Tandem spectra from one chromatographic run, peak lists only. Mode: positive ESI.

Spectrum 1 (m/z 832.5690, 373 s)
> 216.060|5.3
> 299.256|56.6
> 300.258|11.1
> 379.220|6.8
> 422.265|21.6
> 423.270|6.8
> 437.192|4.2
> 437.261|7.0
> 440.275|100.0
> 441.277|23.7

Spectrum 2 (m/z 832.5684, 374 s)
> 299.256|81.8
> 300.254|12.1
> 379.225|9.5
> 380.231|7.3
> 422.261|23.5
> 437.196|7.6
> 437.262|15.6
> 439.247|6.5
> 440.273|100.0
> 441.275|26.8

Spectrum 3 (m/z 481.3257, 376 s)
> 86.098|10.3
> 104.108|17.9
> 125.000|8.5
> 184.073|100.0
> 185.070|5.1
> 299.254|3.9
> 337.272|7.3
> 435.266|3.7
> 437.269|4.2
> 481.322|13.6

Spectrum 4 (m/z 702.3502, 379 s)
> 152.051|6.0
> 184.078|7.5
> 241.060|6.3
> 271.131|9.6
> 279.154|5.5
> 293.120|8.3
> 293.190|6.0
> 313.269|5.6
> 465.177|6.0
> 702.350|100.0

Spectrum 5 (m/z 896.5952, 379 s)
> 104.102|5.2
> 215.133|4.5
> 361.270|6.0
> 445.226|13.3
> 446.237|4.8
> 502.324|13.3
> 504.305|100.0
> 505.310|19.4
> 506.272|4.5
> 506.314|5.7

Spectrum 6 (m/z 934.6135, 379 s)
> 184.074|15.8
> 482.327|14.2
> 483.253|18.8
> 504.305|17.0
> 542.322|100.0
> 543.320|15.7
> 544.336|39.6
> 545.348|15.9
> 566.307|8.0
> 590.321|7.4

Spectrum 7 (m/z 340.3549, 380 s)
> 95.089|1.5
> 137.132|1.2
> 165.017|1.6
> 184.206|3.7
> 186.221|43.2
> 187.223|3.8
> 198.184|5.9
> 200.200|42.5
> 201.204|6.0
> 340.355|100.0

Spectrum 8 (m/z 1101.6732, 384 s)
> 104.106|3.1
> 184.072|3.6
> 502.323|2.5
> 520.338|100.0
> 521.337|32.5
> 522.338|6.8
> 542.317|11.5
> 544.323|2.3
> 566.316|2.2

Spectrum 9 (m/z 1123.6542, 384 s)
> 104.107|11.1
> 520.335|10.0
> 521.355|3.9
> 542.255|3.7
> 542.319|100.0
> 543.325|22.3
> 544.334|28.5
> 545.331|7.0
> 546.340|4.5
> 566.323|4.7

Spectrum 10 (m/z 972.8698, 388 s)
> 175.117|23.9
> 246.155|26.7
> 317.192|20.8
> 356.192|26.2
> 431.233|33.2
> 488.255|100.0
> 489.258|27.3
> 559.295|46.0
> 672.379|16.1
> 801.414|13.3

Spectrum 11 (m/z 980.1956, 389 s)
> 246.151|16.7
> 356.197|25.4
> 488.257|38.7
> 496.341|24.3
> 497.344|10.5
> 518.318|100.0
> 519.327|16.9
> 520.331|13.6
> 559.292|12.7
> 801.415|13.4

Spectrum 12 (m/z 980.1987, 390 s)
> 317.192|6.9
> 356.192|14.2
> 462.300|5.8
> 488.254|10.3
> 489.263|5.9
> 496.337|18.7
> 497.341|7.2
> 518.320|100.0
> 519.324|21.5
> 520.336|19.3

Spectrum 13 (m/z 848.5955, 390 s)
> 86.096|6.5
> 146.982|22.3
> 184.074|12.2
> 459.245|36.8
> 460.247|11.1
> 462.297|8.1
> 481.289|4.9
> 518.322|100.0
> 519.323|26.2
> 520.330|13.1

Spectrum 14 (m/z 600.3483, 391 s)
> 122.060|58.3
> 140.070|19.2
> 152.070|30.0
> 188.091|100.0
> 206.100|17.1
> 220.037|49.4
> 276.062|55.6
> 516.306|65.2
> 517.307|12.7
> 546.318|9.4

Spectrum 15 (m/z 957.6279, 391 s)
> 104.104|4.0
> 184.072|100.0
> 185.081|5.6
> 217.071|3.6
> 462.299|6.0
> 476.266|3.7
> 496.339|65.8
> 497.338|18.1
> 518.323|11.9
> 519.321|9.3

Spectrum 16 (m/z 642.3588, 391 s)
> 140.072|8.3
> 152.069|25.4
> 188.060|9.3
> 188.092|52.9
> 206.098|15.9
> 220.037|15.0
> 339.285|100.0
> 340.295|12.4
> 558.318|25.0
> 559.321|8.8

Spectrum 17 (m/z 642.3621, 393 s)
> 140.071|18.1
> 149.130|7.9
> 175.073|10.1
> 188.092|42.4
> 206.098|13.9
> 220.036|7.6
> 339.284|100.0
> 340.289|19.0
> 558.325|15.2
> 588.329|10.4

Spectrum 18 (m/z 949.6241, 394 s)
> 104.108|5.2
> 184.073|11.1
> 459.246|2.0
> 478.337|2.2
> 496.338|100.0
> 497.342|23.6
> 498.345|4.4
> 518.321|13.7
> 519.322|3.0

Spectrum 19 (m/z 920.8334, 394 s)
> 313.275|12.7
> 356.193|8.3
> 454.291|53.0
> 455.304|22.1
> 485.240|9.3
> 496.339|30.8
> 497.339|10.5
> 518.318|100.0
> 519.326|17.1
> 520.324|8.4

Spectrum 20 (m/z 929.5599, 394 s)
> 104.108|17.9
> 184.073|8.0
> 433.227|7.9
> 454.301|13.3
> 459.247|12.6
> 476.278|27.9
> 496.333|28.6
> 497.338|18.3
> 518.322|100.0
> 519.328|24.8

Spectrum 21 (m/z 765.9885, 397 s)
> 104.109|18.5
> 105.108|2.9
> 184.073|2.5
> 459.242|10.2
> 460.246|3.7
> 496.337|7.0
> 497.335|2.6
> 518.319|100.0
> 519.320|27.7
> 520.325|6.2

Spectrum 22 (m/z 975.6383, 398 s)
> 104.106|11.4
> 184.069|14.0
> 459.237|5.3
> 478.316|4.0
> 496.339|100.0
> 497.340|28.0
> 498.342|4.2
> 518.319|90.2
> 519.322|21.4
> 520.321|4.1

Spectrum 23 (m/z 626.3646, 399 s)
> 122.061|44.7
> 140.070|14.5
> 152.070|56.9
> 188.091|100.0
> 206.099|30.4
> 220.036|39.3
> 276.064|45.0
> 542.318|61.7
> 543.327|13.0
> 572.337|13.0

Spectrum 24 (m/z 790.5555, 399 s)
> 104.107|46.7
> 105.111|4.3
> 146.980|4.2
> 184.072|18.2
> 272.164|3.7
> 459.247|53.3
> 460.253|12.3
> 518.318|100.0
> 519.319|29.8
> 520.324|11.4

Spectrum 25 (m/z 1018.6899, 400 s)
> 104.108|19.8
> 184.073|91.1
> 496.338|100.0
> 497.344|23.8
> 518.320|44.8
> 522.352|95.4
> 523.352|33.0
> 544.333|79.4
> 545.332|16.1
> 1018.680|17.3

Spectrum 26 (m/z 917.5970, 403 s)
> 339.287|45.7
> 340.291|7.2
> 438.296|58.4
> 439.298|13.9
> 462.292|18.9
> 463.297|4.8
> 480.305|100.0
> 481.311|26.7
> 482.261|5.5
> 482.358|19.3

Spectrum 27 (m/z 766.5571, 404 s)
> 142.025|5.1
> 155.010|4.9
> 184.069|6.2
> 266.283|23.9
> 267.284|8.5
> 284.295|23.1
> 285.297|5.1
> 420.283|20.7
> 438.295|100.0
> 439.302|23.5

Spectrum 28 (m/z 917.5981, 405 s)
> 104.108|59.9
> 339.285|49.5
> 438.296|62.9
> 480.309|86.7
> 482.358|87.1
> 483.366|26.7
> 485.258|19.7
> 522.355|28.7
> 544.333|100.0
> 545.341|24.9

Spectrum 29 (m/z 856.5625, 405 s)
> 104.107|16.1
> 438.293|8.0
> 485.259|24.1
> 486.274|4.7
> 488.265|2.7
> 504.351|2.8
> 523.360|2.7
> 544.337|100.0
> 545.339|42.8
> 546.342|6.5

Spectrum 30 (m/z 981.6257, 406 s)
> 104.107|15.0
> 184.069|3.6
> 438.295|5.3
> 482.349|3.4
> 485.261|12.5
> 522.351|24.8
> 523.353|7.2
> 544.334|100.0
> 545.339|27.2
> 546.336|8.0

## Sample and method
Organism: Mus musculus
Acquired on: maXis 4G
Material: caecum
Treatment: vehicle
Extract: methanol-water (7:3)
Project: Bile acids gavage experiment
Tags: bile acids, mice
